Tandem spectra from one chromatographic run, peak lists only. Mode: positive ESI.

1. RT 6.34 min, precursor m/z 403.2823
1. (403.2829,100)
2. (221.1226,17)
3. (265.1428,11)
4. (297.0851,11)
5. (223.0570,10)
6. (361.2060,9)
7. (401.2759,8)
8. (317.1984,6)
9. (366.2875,6)
10. (401.2292,4)

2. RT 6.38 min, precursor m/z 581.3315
1. (579.3602,100)
2. (95.0507,69)
3. (228.1239,66)
4. (163.1066,61)
5. (189.0103,58)
6. (393.2278,58)
7. (347.2004,56)
8. (274.1793,51)
9. (408.3349,48)
10. (299.1954,47)
11. (211.1068,44)
12. (578.3272,44)
13. (359.2180,42)
14. (337.2106,41)
15. (487.2599,38)
16. (547.4022,37)
17. (247.2049,36)
18. (355.2574,34)
19. (423.2352,33)
20. (547.3198,33)
21. (521.3243,32)
22. (576.8364,31)

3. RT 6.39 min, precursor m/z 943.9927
1. (943.9883,100)
2. (658.3899,29)
3. (361.2432,29)
4. (175.1146,27)
5. (267.1823,20)
6. (909.4941,20)
7. (797.4233,20)
8. (478.3340,18)
9. (459.2662,17)
10. (421.1953,17)
11. (209.1128,17)
12. (673.4500,17)
13. (238.8781,15)
14. (463.2999,15)
15. (415.0898,15)
16. (275.2016,15)
17. (419.2472,14)
18. (545.2414,13)
19. (685.4001,13)
20. (836.5466,13)
21. (207.0592,11)
22. (766.4210,11)

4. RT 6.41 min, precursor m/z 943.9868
1. (943.9931,100)
2. (438.2087,14)
3. (392.8105,13)
4. (608.3403,12)
5. (445.2629,11)
6. (297.9891,11)
7. (505.2898,11)
8. (827.5503,11)
9. (906.5784,11)
10. (941.5831,11)
11. (531.3912,10)
12. (478.1223,9)
13. (523.2619,9)
14. (613.4216,9)
15. (923.5954,9)
16. (295.8973,8)
17. (351.2046,7)
18. (397.2104,7)
19. (645.2994,7)
20. (468.3338,7)
21. (643.1414,7)
22. (846.5627,7)

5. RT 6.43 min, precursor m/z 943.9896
1. (943.9835,100)
2. (940.5344,16)
3. (737.4200,16)
4. (794.8184,15)
5. (529.3071,14)
6. (643.0397,14)
7. (565.3438,12)
8. (327.1424,10)
9. (347.1673,9)
10. (563.0980,9)
11. (559.1570,8)
12. (563.3428,8)
13. (503.3200,6)
14. (688.4123,5)
15. (884.4288,4)
16. (873.5190,4)

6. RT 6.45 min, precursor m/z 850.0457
1. (807.9995,100)
2. (850.0505,46)
3. (809.0148,17)
4. (256.9630,10)
5. (563.9751,10)
6. (675.9896,10)
7. (246.9148,7)
8. (705.4148,7)
9. (655.9714,7)
10. (284.8638,6)
11. (801.0453,6)
12. (259.2032,5)
13. (451.9608,5)
14. (241.1735,5)
15. (292.2102,5)
16. (181.1243,5)
17. (317.9371,5)
18. (439.3689,5)
19. (257.9302,5)
20. (333.2326,5)
21. (351.1950,5)
22. (531.2511,5)

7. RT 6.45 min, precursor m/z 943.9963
1. (943.9974,100)
2. (515.3712,20)
3. (401.1900,18)
4. (435.2613,17)
5. (904.0080,16)
6. (305.1759,15)
7. (378.1075,14)
8. (180.0387,14)
9. (675.3908,14)
10. (367.2472,13)
11. (323.1909,13)
12. (941.5922,13)
13. (464.2334,12)
14. (501.0219,12)
15. (925.4764,12)
16. (597.0474,10)
17. (477.2029,9)
18. (790.3725,9)
19. (343.0078,9)
20. (764.3298,8)
21. (812.4687,8)
22. (524.9360,7)

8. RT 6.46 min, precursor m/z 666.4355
1. (184.0730,100)
2. (666.4266,58)
3. (664.4249,18)
4. (435.2265,15)
5. (351.2541,13)
6. (224.1065,13)
7. (549.3739,11)
8. (104.1102,11)
9. (261.1436,11)
10. (186.0710,10)
11. (270.1056,10)
12. (223.1273,9)
13. (311.2914,9)
14. (337.0998,9)
15. (627.2172,9)
16. (551.3435,8)
17. (284.2668,8)
18. (396.2308,8)
19. (565.2519,8)
20. (381.1886,8)
21. (646.4542,8)
22. (569.1708,7)

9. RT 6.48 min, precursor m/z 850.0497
1. (807.9970,100)
2. (850.0468,58)
3. (808.9977,18)
4. (809.9972,11)
5. (563.9639,8)
6. (227.9293,7)
7. (523.9484,6)
8. (675.9777,6)
9. (847.4596,6)
10. (315.1928,6)
11. (319.9341,5)
12. (532.2416,5)
13. (212.9199,5)
14. (266.9299,5)
15. (349.1711,4)
16. (307.2211,4)
17. (421.3481,4)
18. (354.2143,4)
19. (621.3904,4)
20. (175.9878,4)
21. (282.9246,4)
22. (437.2701,4)

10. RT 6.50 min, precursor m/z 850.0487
1. (808.0004,100)
2. (850.0406,60)
3. (809.0040,11)
4. (299.9376,10)
5. (809.9976,10)
6. (563.9927,9)
7. (523.9507,8)
8. (655.9805,8)
9. (675.9890,8)
10. (583.9634,8)
11. (248.9335,7)
12. (461.2015,7)
13. (152.0473,7)
14. (315.1869,6)
15. (591.9489,6)
16. (350.0055,6)
17. (434.2781,6)
18. (494.8470,5)
19. (360.9250,5)
20. (401.1538,5)
21. (143.1009,5)
22. (477.3033,5)

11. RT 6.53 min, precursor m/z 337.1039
1. (217.0388,100)
2. (335.1916,91)
3. (335.2838,81)
4. (295.1318,70)
5. (296.3365,60)
6. (255.2304,59)
7. (294.2350,46)
8. (335.2542,46)
9. (277.1435,33)
10. (209.8975,26)

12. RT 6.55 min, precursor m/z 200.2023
1. (200.2032,100)
2. (182.1260,9)
3. (129.4870,4)
4. (89.9375,3)

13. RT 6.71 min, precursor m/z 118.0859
1. (118.0858,100)
2. (76.0383,12)

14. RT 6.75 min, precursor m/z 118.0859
1. (118.0862,100)
2. (117.9593,17)

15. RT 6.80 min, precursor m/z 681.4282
1. (681.4311,100)
2. (493.3354,8)
3. (85.0625,7)
4. (679.3944,6)
5. (295.2119,6)
6. (665.4247,6)
7. (549.3853,5)
8. (137.0954,5)
9. (679.4798,5)
10. (238.1618,5)
11. (642.4213,5)
12. (269.1428,4)
13. (366.2196,4)
14. (211.1151,4)
15. (351.2589,4)
16. (473.3088,4)
17. (367.1764,4)
18. (385.2663,3)
19. (510.3474,3)
20. (159.1008,3)
21. (441.3055,3)
22. (309.2929,3)

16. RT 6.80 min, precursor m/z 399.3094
1. (399.3132,100)
2. (373.9419,21)
3. (155.0643,17)
4. (175.1492,16)
5. (237.0581,13)
6. (337.1539,10)
7. (397.2083,8)
8. (190.9924,6)

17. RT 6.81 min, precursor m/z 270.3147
1. (270.3180,100)
2. (252.1371,11)
3. (95.0871,10)
4. (107.0837,8)
5. (235.2068,8)
6. (83.0850,7)
7. (211.1958,6)

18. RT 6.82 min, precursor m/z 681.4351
1. (681.4352,100)
2. (679.4473,22)
3. (173.0938,10)
4. (241.1940,9)
5. (167.0745,8)
6. (273.1751,7)
7. (147.1125,7)
8. (121.1046,7)
9. (190.1112,6)
10. (227.1246,6)
11. (665.3873,6)
12. (471.3397,6)
13. (503.3047,6)
14. (453.3122,6)
15. (478.3269,5)
16. (678.4008,5)
17. (679.5026,5)
18. (365.1440,5)
19. (311.2554,5)
20. (663.3957,5)
21. (473.3043,5)
22. (678.5948,5)

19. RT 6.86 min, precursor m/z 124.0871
1. (124.0860,100)
2. (123.9660,43)
3. (124.0372,21)
4. (123.0487,6)

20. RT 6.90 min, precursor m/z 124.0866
1. (124.0851,100)
2. (123.9646,19)

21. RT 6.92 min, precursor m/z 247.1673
1. (247.1634,100)
2. (165.1188,49)
3. (124.0873,45)
4. (206.1358,17)
5. (135.0823,13)

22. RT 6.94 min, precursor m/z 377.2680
1. (377.2698,100)
2. (149.0592,16)
3. (196.1247,11)
4. (375.1777,11)
5. (205.1590,7)
6. (187.1476,7)
7. (332.2137,6)
8. (265.1336,4)

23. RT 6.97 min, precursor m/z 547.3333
1. (375.1706,100)
2. (487.2980,81)
3. (431.2375,45)
4. (509.2799,33)
5. (319.1133,31)
6. (376.1805,30)
7. (263.0429,23)
8. (488.2973,22)
9. (320.1101,16)
10. (453.2241,9)
11. (545.3481,8)
12. (489.0645,8)
13. (432.2241,7)
14. (127.0758,7)
15. (329.2086,7)
16. (397.3266,7)
17. (187.1497,7)
18. (432.2518,7)
19. (235.1205,6)
20. (267.1187,6)
21. (157.1018,6)
22. (545.0214,6)

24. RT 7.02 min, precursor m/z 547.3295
1. (487.2990,100)
2. (375.1696,55)
3. (263.0467,48)
4. (488.2992,36)
5. (319.1076,36)
6. (431.2297,32)
7. (376.1747,28)
8. (509.2825,26)
9. (545.3377,17)
10. (432.2383,14)
11. (320.1160,9)
12. (264.0470,8)
13. (399.2395,7)
14. (377.1916,7)
15. (119.0849,6)
16. (333.2024,5)
17. (544.3228,5)
18. (545.4127,5)
19. (238.0295,4)
20. (95.0811,4)
21. (312.1147,4)
22. (425.3527,4)

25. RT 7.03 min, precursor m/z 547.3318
1. (487.2961,100)
2. (431.2359,53)
3. (488.3016,47)
4. (375.1780,41)
5. (509.2842,28)
6. (376.1780,27)
7. (319.1161,23)
8. (432.2333,23)
9. (263.0515,21)
10. (545.3437,20)
11. (545.3837,11)
12. (416.2194,11)
13. (545.4211,10)
14. (320.1137,9)
15. (333.2088,9)
16. (547.3264,9)
17. (314.2173,9)
18. (544.2855,9)
19. (185.1355,9)
20. (281.8986,9)
21. (264.0679,8)
22. (281.2463,8)

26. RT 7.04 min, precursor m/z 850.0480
1. (808.0066,100)
2. (850.0493,20)
3. (675.9838,13)
4. (809.0098,13)
5. (563.9808,9)
6. (309.9656,6)
7. (236.9604,6)
8. (808.1500,6)
9. (847.5139,6)
10. (203.1102,6)
11. (204.1096,6)
12. (629.4669,6)
13. (354.9792,5)
14. (451.9580,5)
15. (847.5584,5)
16. (287.9754,5)
17. (301.3024,5)
18. (615.3566,5)
19. (276.1313,5)
20. (510.2865,5)
21. (199.1060,5)
22. (592.3759,5)

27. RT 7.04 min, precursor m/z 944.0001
1. (943.9863,100)
2. (531.2513,23)
3. (636.3869,21)
4. (269.1729,20)
5. (454.2539,19)
6. (385.1356,18)
7. (173.1240,18)
8. (416.2159,18)
9. (473.2169,17)
10. (615.4122,17)
11. (516.3127,15)
12. (714.4415,15)
13. (519.3085,15)
14. (291.1898,14)
15. (518.3345,14)
16. (615.3752,14)
17. (679.4357,14)
18. (727.4020,14)
19. (709.3818,13)
20. (905.1414,13)
21. (301.2092,12)
22. (239.2309,11)

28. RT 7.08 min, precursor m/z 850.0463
1. (808.0017,100)
2. (675.9833,29)
3. (850.0527,28)
4. (809.0100,23)
5. (319.9430,10)
6. (543.9690,10)
7. (321.9208,9)
8. (809.9852,8)
9. (693.9861,7)
10. (226.9096,7)
11. (348.9795,7)
12. (847.5134,7)
13. (250.9161,7)
14. (228.1466,7)
15. (232.9426,7)
16. (244.9184,6)
17. (227.9403,6)
18. (299.9192,6)
19. (342.9212,6)
20. (513.3380,6)
21. (107.0818,6)
22. (380.2510,6)

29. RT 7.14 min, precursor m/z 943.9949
1. (944.0007,100)
2. (454.3329,27)
3. (323.1783,26)
4. (533.3382,22)
5. (313.1936,21)
6. (513.3083,21)
7. (279.1822,20)
8. (479.2608,19)
9. (519.3483,19)
10. (577.3752,19)
11. (225.1170,18)
12. (375.2564,17)
13. (593.4083,17)
14. (401.2785,16)
15. (338.2454,15)
16. (381.2686,15)
17. (924.5969,14)
18. (941.6313,14)
19. (901.5043,13)
20. (907.6096,13)
21. (759.4019,12)
22. (925.5507,11)

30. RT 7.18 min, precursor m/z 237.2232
1. (237.2210,100)
2. (97.1013,12)
3. (205.0564,10)

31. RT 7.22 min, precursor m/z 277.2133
1. (166.0887,100)
2. (277.2114,61)
3. (218.1070,45)
4. (167.0863,37)
5. (259.1389,29)
6. (217.1284,28)
7. (95.0856,25)
8. (237.1113,25)
9. (151.0600,23)
10. (243.2030,9)

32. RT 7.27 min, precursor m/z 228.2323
1. (228.2289,100)
2. (97.0971,19)

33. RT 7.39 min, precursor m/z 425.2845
1. (425.2831,100)
2. (102.0581,4)
3. (365.0016,4)
4. (203.1812,3)
5. (361.3166,3)
6. (157.1001,3)
7. (423.3502,3)
8. (382.1805,2)
9. (405.3289,2)
10. (354.2900,2)
11. (304.9757,2)
12. (360.1761,1)
13. (269.1891,1)

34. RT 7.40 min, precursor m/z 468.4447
1. (468.4390,100)
2. (368.3586,38)
3. (213.1129,20)
4. (369.3796,15)
5. (310.2253,14)
6. (411.2185,14)
7. (466.5396,14)
8. (122.1048,13)
9. (359.8904,13)
10. (421.3445,12)
11. (277.2422,11)
12. (328.3173,11)
13. (409.3500,10)
14. (312.2904,10)
15. (453.2552,10)
16. (139.1125,9)
17. (450.3625,9)
18. (313.2709,8)
19. (466.3583,8)
20. (311.2926,7)
21. (350.2027,7)
22. (465.9725,5)

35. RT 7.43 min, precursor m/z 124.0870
1. (124.0879,100)
2. (123.9643,11)

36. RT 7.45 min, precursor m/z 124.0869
1. (124.0865,100)
2. (113.9651,6)

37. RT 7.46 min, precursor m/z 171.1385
1. (171.1375,100)
2. (153.1260,10)

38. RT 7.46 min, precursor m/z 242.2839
1. (242.2862,100)
2. (111.0871,18)
3. (99.1125,12)
4. (237.0938,6)
5. (221.0612,3)

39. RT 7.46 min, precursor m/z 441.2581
1. (441.2573,100)
2. (167.0768,20)
3. (217.1891,13)
4. (247.1798,12)
5. (295.2583,11)
6. (422.3651,11)
7. (439.2518,11)
8. (163.1181,10)
9. (157.1134,10)
10. (323.2681,10)
11. (321.2760,10)
12. (295.1598,9)
13. (425.3053,8)
14. (421.3320,7)
15. (366.1990,4)
16. (310.2610,3)

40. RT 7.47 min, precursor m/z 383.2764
1. (383.2817,100)
2. (381.1866,24)
3. (195.1181,20)
4. (341.1413,16)
5. (367.2776,16)
6. (223.1023,14)
7. (361.0337,10)
8. (237.9431,6)
9. (209.0862,4)

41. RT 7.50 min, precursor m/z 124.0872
1. (124.0867,100)
2. (105.9521,4)

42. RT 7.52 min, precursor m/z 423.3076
1. (423.3039,100)
2. (421.2184,77)
3. (256.2451,65)
4. (291.1592,51)
5. (195.1180,43)
6. (403.3174,41)
7. (115.0761,39)
8. (377.2411,39)
9. (193.1546,35)
10. (205.1927,23)
11. (322.1992,14)

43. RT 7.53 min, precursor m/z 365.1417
1. (365.1386,100)
2. (347.3203,19)
3. (189.1152,18)
4. (321.1422,17)
5. (319.2242,14)

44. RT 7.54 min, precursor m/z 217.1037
1. (105.0461,100)
2. (170.9569,85)
3. (175.1440,23)

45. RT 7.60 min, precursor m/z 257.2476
1. (257.2504,100)
2. (219.2062,16)
3. (167.1088,15)
4. (131.1008,14)
5. (85.0994,10)
6. (103.0753,9)
7. (223.1397,9)
8. (220.2066,8)
9. (163.1468,7)
10. (201.1912,6)

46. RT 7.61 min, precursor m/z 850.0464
1. (807.9980,100)
2. (850.0440,41)
3. (808.9875,18)
4. (583.9780,10)
5. (299.9213,10)
6. (847.5582,9)
7. (563.9710,9)
8. (465.3115,8)
9. (655.9649,8)
10. (409.2628,8)
11. (689.4693,7)
12. (355.9757,7)
13. (249.1893,6)
14. (509.2626,6)
15. (253.1548,6)
16. (676.0169,6)
17. (243.9293,6)
18. (235.2016,6)
19. (283.1233,6)
20. (717.4471,5)
21. (416.9421,5)
22. (319.9327,5)

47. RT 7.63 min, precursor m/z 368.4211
1. (368.4244,100)
2. (147.1160,15)
3. (183.0599,13)
4. (227.1307,13)
5. (225.0478,8)
6. (301.2045,7)
7. (353.3231,6)
8. (331.1787,2)

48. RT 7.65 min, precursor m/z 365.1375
1. (365.1325,100)
2. (323.1757,18)
3. (341.1549,17)
4. (329.0200,15)
5. (363.2833,14)
6. (307.1502,5)

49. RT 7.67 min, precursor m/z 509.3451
1. (509.3430,100)
2. (95.0846,13)
3. (507.3259,13)
4. (99.0438,10)
5. (187.1466,10)
6. (235.0468,10)
7. (245.2139,10)
8. (264.2421,10)
9. (217.1460,8)
10. (257.2458,8)
11. (284.1654,8)
12. (203.0915,7)
13. (195.0598,7)
14. (299.2498,7)
15. (465.2731,7)
16. (507.3793,7)
17. (327.2480,7)
18. (230.1367,6)
19. (279.1231,6)
20. (233.0719,6)
21. (183.1328,5)
22. (204.1772,5)

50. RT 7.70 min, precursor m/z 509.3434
1. (107.0861,100)
2. (507.3541,84)
3. (153.0882,82)
4. (175.1569,79)
5. (506.3855,79)
6. (81.0330,76)
7. (507.1735,71)
8. (211.1331,69)
9. (213.1601,67)
10. (185.1138,66)
11. (450.3422,63)
12. (128.1071,58)
13. (273.1807,58)
14. (165.0910,56)
15. (173.1308,56)
16. (213.1099,56)
17. (263.2077,56)
18. (317.2101,56)
19. (358.8187,55)
20. (507.2838,52)
21. (320.2542,49)
22. (193.1222,44)

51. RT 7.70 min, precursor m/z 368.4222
1. (268.2665,100)
2. (117.0940,95)
3. (125.0239,92)
4. (173.1292,82)
5. (161.1286,73)
6. (175.0035,69)
7. (366.1562,65)
8. (281.2730,64)
9. (366.1086,62)
10. (355.0741,56)
11. (366.4092,32)

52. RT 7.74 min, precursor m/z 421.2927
1. (421.2878,100)
2. (149.0233,19)
3. (134.0220,17)
4. (111.0828,14)
5. (155.1064,14)
6. (136.1207,14)
7. (181.0438,12)
8. (83.0185,10)
9. (289.2027,9)
10. (419.3586,9)
11. (321.1398,8)
12. (355.2575,3)
13. (239.2213,3)

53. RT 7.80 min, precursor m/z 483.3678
1. (483.3680,100)
2. (481.3520,16)
3. (481.3875,15)
4. (189.1122,14)
5. (190.1221,10)
6. (99.0427,8)
7. (174.1457,8)
8. (143.0694,7)
9. (91.0515,6)
10. (175.1075,6)
11. (465.4261,6)
12. (227.1421,6)
13. (97.0966,6)
14. (199.1288,6)
15. (95.0893,6)
16. (109.1018,5)
17. (457.1675,5)
18. (351.1523,4)
19. (299.0846,4)
20. (171.1006,4)
21. (445.3363,4)
22. (481.2801,4)

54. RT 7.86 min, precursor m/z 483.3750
1. (483.3762,100)
2. (481.3628,24)
3. (109.1083,12)
4. (155.1048,9)
5. (189.1036,9)
6. (97.0978,8)
7. (166.1232,8)
8. (213.1517,8)
9. (265.1469,7)
10. (201.1297,7)
11. (353.2551,6)
12. (95.0827,4)
13. (425.2123,4)
14. (240.1484,3)
15. (196.1966,3)
16. (446.2748,2)
17. (227.1140,2)
18. (445.9844,2)

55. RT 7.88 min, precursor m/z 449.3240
1. (449.3207,100)
2. (447.3143,14)
3. (434.3738,13)
4. (169.0828,12)
5. (303.2282,11)
6. (280.8199,8)
7. (297.2573,8)
8. (447.2631,8)
9. (139.0366,7)
10. (447.2045,6)
11. (109.1027,4)
12. (175.0776,4)
13. (431.9108,4)
14. (246.1478,3)
15. (387.2077,2)

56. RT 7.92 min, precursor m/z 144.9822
1. (144.9812,100)
2. (121.9650,80)
3. (131.9625,12)
4. (103.9543,9)
5. (104.9590,2)

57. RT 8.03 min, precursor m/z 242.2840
1. (242.2827,100)
2. (85.1045,5)

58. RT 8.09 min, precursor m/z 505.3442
1. (505.3491,100)
2. (503.2912,8)
3. (133.0874,8)
4. (503.3317,6)
5. (147.0409,6)
6. (458.2737,6)
7. (351.2191,4)
8. (501.3819,4)
9. (167.1740,4)
10. (401.2405,4)
11. (281.2260,2)
12. (418.2530,2)

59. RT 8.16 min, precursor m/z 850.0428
1. (807.9972,100)
2. (850.0521,38)
3. (809.0070,34)
4. (655.9566,10)
5. (505.3499,8)
6. (563.9625,8)
7. (471.9477,8)
8. (446.1813,8)
9. (245.9423,8)
10. (675.9795,8)
11. (507.3660,7)
12. (543.9539,7)
13. (320.9292,7)
14. (267.0103,6)
15. (277.0944,6)
16. (248.9263,6)
17. (847.6318,6)
18. (359.9539,6)
19. (385.3640,6)
20. (211.0869,6)
21. (261.1825,6)
22. (434.3351,6)

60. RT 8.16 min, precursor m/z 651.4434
1. (651.4449,100)
2. (649.4573,30)
3. (227.1245,14)
4. (609.2349,8)
5. (241.1941,8)
6. (251.1274,6)
7. (213.1068,6)
8. (439.3619,6)
9. (407.3416,6)
10. (491.3225,6)
11. (372.2571,6)
12. (529.2828,6)
13. (157.1215,6)
14. (428.3513,6)
15. (367.1791,6)
16. (225.0693,5)
17. (648.4827,5)
18. (563.3721,5)
19. (199.0943,5)
20. (464.3162,5)
21. (648.4193,5)
22. (278.1673,5)

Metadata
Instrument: maXis
Run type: blank
Data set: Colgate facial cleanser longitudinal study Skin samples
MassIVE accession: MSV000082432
